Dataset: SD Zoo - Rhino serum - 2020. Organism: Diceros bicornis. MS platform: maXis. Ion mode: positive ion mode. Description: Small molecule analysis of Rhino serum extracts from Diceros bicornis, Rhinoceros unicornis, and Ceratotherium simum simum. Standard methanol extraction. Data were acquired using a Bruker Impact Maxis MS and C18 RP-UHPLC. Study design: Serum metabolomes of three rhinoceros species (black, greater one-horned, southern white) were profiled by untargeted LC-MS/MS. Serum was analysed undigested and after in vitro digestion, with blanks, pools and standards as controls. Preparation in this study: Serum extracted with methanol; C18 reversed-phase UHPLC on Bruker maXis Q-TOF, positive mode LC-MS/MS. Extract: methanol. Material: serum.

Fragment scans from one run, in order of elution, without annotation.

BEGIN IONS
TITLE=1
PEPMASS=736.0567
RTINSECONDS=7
115.0398 6
131.0033 5
602.0195 6
622.0382 24
644.0123 100
645.0099 13
END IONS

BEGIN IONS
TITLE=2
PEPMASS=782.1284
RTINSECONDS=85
144.0818 100
145.0836 20
161.1069 17
622.0286 19
623.0242 4
END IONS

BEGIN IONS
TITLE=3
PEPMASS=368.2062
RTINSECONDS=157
84.0819 5
101.0605 5
122.0666 5
140.0742 4
152.0731 4
159.1190 4
185.0715 5
199.0311 4
204.1376 6
206.1186 4
223.1199 6
232.1337 12
250.1408 6
268.1555 20
292.1912 4
306.1733 5
313.0843 4
324.1958 10
337.1872 6
368.2090 100
END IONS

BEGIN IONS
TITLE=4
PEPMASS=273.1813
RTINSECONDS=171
79.0547 8
81.0713 20
93.0717 7
95.0865 27
97.0671 6
99.0555 7
105.0684 11
114.0562 7
119.0884 16
121.1009 16
123.0797 11
129.0736 7
130.0668 8
131.0861 7
133.0669 7
138.1282 19
150.1291 10
156.0794 9
157.1006 8
166.1242 23
182.1545 42
184.1344 17
191.1553 18
192.1399 14
193.1248 18
194.1175 13
200.1641 13
210.1496 65
211.1449 21
219.1499 57
220.1535 18
229.1525 9
237.1610 21
238.1627 7
255.1718 64
273.1803 100
END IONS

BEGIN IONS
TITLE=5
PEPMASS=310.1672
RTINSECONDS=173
115.0569 5
124.0408 6
146.0331 9
147.0431 9
152.0584 11
175.0384 44
175.0805 6
176.0447 5
179.0701 6
190.0845 6
207.0642 24
207.1037 5
220.1365 10
226.0410 5
235.1602 6
251.0921 100
252.0930 15
292.1541 7
308.1872 11
310.1717 5
END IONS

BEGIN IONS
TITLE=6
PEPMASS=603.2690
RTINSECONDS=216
227.0599 21
245.0705 35
246.0745 4
263.0808 53
264.0838 5
281.0909 3
415.1644 100
416.1678 20
417.1670 5
433.1748 5
END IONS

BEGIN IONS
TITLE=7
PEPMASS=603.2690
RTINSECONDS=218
123.0417 3
124.0770 4
227.0585 19
245.0710 32
246.0741 5
263.0809 67
264.0889 6
281.0933 4
413.2154 3
415.1640 100
416.1678 22
417.1670 4
419.1642 20
433.1787 4
603.2735 4
END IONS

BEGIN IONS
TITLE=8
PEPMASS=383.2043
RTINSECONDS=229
95.0466 5
95.0863 7
109.1059 5
110.0752 5
112.0749 5
119.0891 7
131.0833 8
147.0441 6
147.0718 6
149.0965 10
159.1179 7
166.0489 8
167.0757 5
187.0802 5
189.0755 6
259.1437 9
260.1421 9
270.1461 6
365.1972 10
367.2220 7
381.1882 13
383.2047 100
END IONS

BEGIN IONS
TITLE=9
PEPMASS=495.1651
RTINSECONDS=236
107.0506 5
135.0800 5
136.0617 5
156.0756 7
214.0859 5
225.0419 5
225.1111 5
259.0928 5
283.0605 5
291.1218 8
339.1127 5
353.0663 7
353.1215 8
357.1575 5
361.1244 5
371.1338 8
381.1125 7
385.0473 6
395.1274 17
396.1290 7
405.1088 5
406.1156 6
413.1391 31
414.1396 8
423.1262 100
424.1266 35
425.1387 5
437.0884 7
441.1335 7
459.1422 19
460.1471 9
479.0952 34
492.2717 5
492.2998 6
493.2046 5
493.3054 13
END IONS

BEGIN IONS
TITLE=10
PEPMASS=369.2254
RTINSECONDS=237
84.0826 1
97.0648 1
110.0734 1
119.0856 1
121.0634 1
123.0787 1
133.0743 1
147.1213 1
152.0750 1
161.0962 2
163.0766 1
177.0905 2
181.0900 1
189.0242 1
201.1283 1
203.1094 1
209.0826 1
209.1245 1
223.0659 1
241.0759 3
259.0895 3
269.0647 1
272.1808 1
277.1977 1
278.0923 1
293.1729 1
309.1289 1
313.1732 1
349.1973 2
350.2079 1
351.1204 1
351.2248 1
353.2545 1
367.2082 30
369.2240 100
END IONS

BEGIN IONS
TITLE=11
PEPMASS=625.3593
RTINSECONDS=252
393.9712 4
477.9891 5
540.0065 13
558.0174 4
622.0281 100
623.0317 25
END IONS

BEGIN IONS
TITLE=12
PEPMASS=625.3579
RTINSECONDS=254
393.9720 3
477.9904 5
540.0062 13
558.0175 4
622.0289 100
623.0320 25
END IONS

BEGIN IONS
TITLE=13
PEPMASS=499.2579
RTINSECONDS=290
109.1037 3
121.0640 3
123.0430 3
123.0807 3
137.0560 3
147.1153 5
149.0593 4
163.1123 4
168.1032 3
173.1331 4
187.1486 6
193.0806 6
199.1482 5
201.1653 3
213.1268 4
237.1103 3
237.1515 4
251.0953 7
259.1361 4
267.1222 7
269.1075 42
270.1115 5
273.1115 14
287.1174 78
288.1267 6
289.1298 3
305.1274 100
306.1286 14
307.1334 3
323.1402 10
331.0830 5
497.2755 4
497.3084 5
499.2605 19
END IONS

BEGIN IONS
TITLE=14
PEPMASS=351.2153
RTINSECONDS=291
81.0696 5
95.0490 3
119.0889 3
137.0957 3
143.0864 3
149.0263 3
150.0952 3
171.1221 4
173.0975 3
179.0712 5
215.1066 3
235.0951 3
257.1059 3
269.1039 9
270.1097 3
287.1211 9
293.0954 3
293.1368 5
305.1292 18
325.0968 3
333.1975 4
349.1974 11
351.2134 100
END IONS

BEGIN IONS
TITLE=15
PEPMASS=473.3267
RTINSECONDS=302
95.0874 10
105.0712 9
107.0873 13
119.0873 19
121.1011 8
133.1021 23
135.1173 13
145.1015 25
147.1191 20
149.1323 11
157.0995 8
159.1172 19
161.1343 16
163.1517 10
173.1359 22
175.1491 25
177.1263 9
177.1643 100
178.1662 10
185.1327 18
187.1493 43
188.1493 7
189.1634 22
191.1441 9
199.1508 16
201.1653 9
203.1423 17
203.1794 16
207.1415 9
233.1561 18
285.1867 9
393.3112 11
439.3282 8
455.3194 13
471.3041 15
473.3242 77
END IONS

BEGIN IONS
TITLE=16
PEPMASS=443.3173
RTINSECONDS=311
93.0733 7
95.0877 7
105.0696 8
109.1043 6
119.0871 12
121.1010 9
123.0424 9
137.0973 11
145.1031 10
147.1162 18
148.1186 8
149.0594 7
149.0955 8
149.1346 8
151.0757 6
157.1015 11
159.1181 14
161.0971 13
161.1331 8
167.1063 8
171.1123 10
173.0986 7
173.1367 16
175.1497 7
185.1301 9
199.1465 7
201.1289 13
201.1693 9
203.1432 8
213.1644 8
215.1413 13
219.1406 13
233.1534 17
347.1512 7
425.3368 6
443.3120 100
END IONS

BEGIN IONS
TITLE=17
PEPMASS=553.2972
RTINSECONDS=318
123.0446 6
135.1165 3
137.0599 5
145.1017 5
165.0897 4
166.0869 3
181.0778 4
185.0408 4
185.1342 3
191.1463 3
193.0863 5
199.1103 6
203.1797 4
235.1364 5
237.1097 5
267.1192 4
277.2145 3
291.1532 3
295.1530 4
295.1886 3
323.1452 3
353.2259 5
367.1781 3
461.1137 5
483.2242 4
491.3122 3
501.2898 4
511.3382 4
533.3207 3
534.3323 9
535.3286 6
549.3306 4
550.3630 5
551.2939 8
551.3875 3
553.2991 100
END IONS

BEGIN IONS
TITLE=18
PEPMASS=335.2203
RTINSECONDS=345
101.0615 6
107.0880 5
109.0673 5
131.0873 5
135.1170 6
145.1017 6
161.1330 5
315.1894 6
333.1700 9
333.2055 17
335.2182 100
END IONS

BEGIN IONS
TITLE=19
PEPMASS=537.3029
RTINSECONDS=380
95.0873 2
121.0637 2
123.0821 2
137.0578 2
147.1169 3
173.1324 2
179.1072 2
181.0869 2
193.0819 2
221.1128 2
237.1081 4
267.1156 3
351.1900 3
479.3163 2
481.3331 2
495.2980 2
534.3872 2
535.3243 3
537.3034 100
END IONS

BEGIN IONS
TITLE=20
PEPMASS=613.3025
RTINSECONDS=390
123.0434 5
137.0574 3
179.1019 3
181.0792 3
193.0836 3
237.1158 5
239.0924 4
293.1338 3
295.1190 3
295.1530 5
301.2135 6
315.1925 14
316.1960 3
318.2414 100
319.2299 32
339.2865 7
341.2079 6
342.2116 3
351.1745 3
353.2056 3
496.2939 4
540.2759 21
541.2731 7
553.2826 3
567.2883 9
569.3142 18
570.3121 7
610.3431 4
610.4061 4
611.3263 4
611.4243 8
613.3019 70
END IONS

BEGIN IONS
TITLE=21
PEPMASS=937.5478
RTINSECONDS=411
317.2097 4
320.2567 3
323.1463 3
481.3308 3
937.5504 100
END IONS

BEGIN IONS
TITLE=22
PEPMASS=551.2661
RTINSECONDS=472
478.2412 4
490.2379 5
521.2571 8
523.2674 9
524.2762 5
549.2493 100
551.2646 56
END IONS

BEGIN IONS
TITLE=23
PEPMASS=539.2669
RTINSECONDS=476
123.0444 2
125.0206 2
137.0586 3
139.0774 2
163.0677 2
163.1471 2
165.0861 2
179.1078 3
181.0874 2
193.0841 3
195.1011 2
197.0820 2
208.1021 2
209.0773 2
211.0942 2
223.0930 3
235.1314 2
237.1087 7
267.1207 2
282.2827 2
295.1548 2
337.2039 3
343.2288 2
381.1882 2
480.2514 3
495.2749 4
496.2894 2
503.2614 2
509.2958 4
510.2885 2
521.2515 2
536.3677 2
536.5832 2
537.2903 9
537.3908 3
539.2668 100
END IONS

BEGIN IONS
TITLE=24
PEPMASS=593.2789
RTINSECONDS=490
80.9505 2
97.0636 1
111.1150 2
123.0404 2
179.0686 1
195.1003 1
197.0776 2
209.0797 1
221.1166 1
253.1097 1
281.1002 1
291.1201 1
293.1647 1
309.1710 1
329.1557 2
335.2502 1
460.2268 1
461.2384 2
473.2082 1
476.2534 1
492.2504 2
505.2215 2
506.2358 1
533.2556 15
534.2647 7
535.2504 1
549.2300 1
565.2899 2
591.2583 2
591.3633 2
591.4163 3
593.2770 100
END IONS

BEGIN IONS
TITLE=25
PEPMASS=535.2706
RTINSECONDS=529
123.0425 8
137.0579 6
153.0550 4
163.1120 4
181.0847 12
207.1755 4
235.1689 4
282.2788 7
283.2837 5
291.1555 5
295.1542 7
403.1941 4
407.2040 4
463.2899 5
475.2602 4
507.2305 6
533.2834 4
533.4333 4
535.2696 100
END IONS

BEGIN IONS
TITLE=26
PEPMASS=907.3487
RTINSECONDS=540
123.0410 1
165.0541 1
193.0872 1
197.0781 1
211.0963 1
223.0925 1
237.1100 1
251.1286 1
295.1465 1
329.1694 1
415.1856 1
429.2106 1
441.2068 1
768.3164 1
808.3322 1
886.3735 1
903.5562 1
907.3483 100
END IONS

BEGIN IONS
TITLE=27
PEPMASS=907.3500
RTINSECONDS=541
515.1998 1
887.3841 1
907.3499 100
END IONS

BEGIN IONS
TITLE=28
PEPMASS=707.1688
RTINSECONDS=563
123.0414 5
132.1007 3
137.0577 4
165.0517 3
179.1131 3
181.0836 3
184.0970 4
197.0798 5
202.1111 4
205.0852 3
209.0790 3
211.0992 4
223.0922 4
237.0860 3
237.1135 6
267.1223 3
299.0607 7
307.1543 4
311.1532 3
325.1650 4
329.1533 3
351.1440 3
356.0735 4
357.0687 6
358.0577 3
367.1700 3
385.1853 4
403.1971 4
407.2021 4
704.5374 5
705.3599 7
705.3919 5
705.4409 3
705.4906 7
705.5399 5
707.1674 100
END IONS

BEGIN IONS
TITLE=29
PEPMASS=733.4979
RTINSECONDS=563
123.0411 9
137.0584 8
165.1130 5
179.0719 7
181.0857 12
193.0845 8
197.0810 5
211.0957 7
223.0933 9
251.0893 9
251.1294 5
255.1163 5
283.1195 6
285.1381 6
323.1444 9
329.1625 8
337.1621 6
341.1583 5
343.1768 5
351.1763 5
385.1890 6
387.1955 5
399.2138 5
413.2148 5
415.1958 8
427.3174 7
506.3398 18
591.5570 5
621.4065 7
715.4824 7
730.5649 5
731.3585 5
731.3948 9
731.5125 9
733.4999 100
END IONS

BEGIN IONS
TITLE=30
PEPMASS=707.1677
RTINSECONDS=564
123.0420 2
125.0235 2
137.0597 4
151.1120 2
169.0861 2
179.0670 2
181.0856 4
193.0775 2
197.0788 2
209.0824 3
223.0677 3
225.0536 2
227.0403 2
237.1111 2
251.1264 3
255.1250 2
265.2515 2
283.1126 2
285.0080 2
293.1372 2
299.0628 4
300.0667 3
311.1505 2
355.0728 4
356.0687 3
357.0680 7
358.0729 3
360.0257 2
361.0267 2
363.1427 2
373.0993 3
704.5421 2
705.3824 3
705.4752 2
705.5433 2
707.1675 100
END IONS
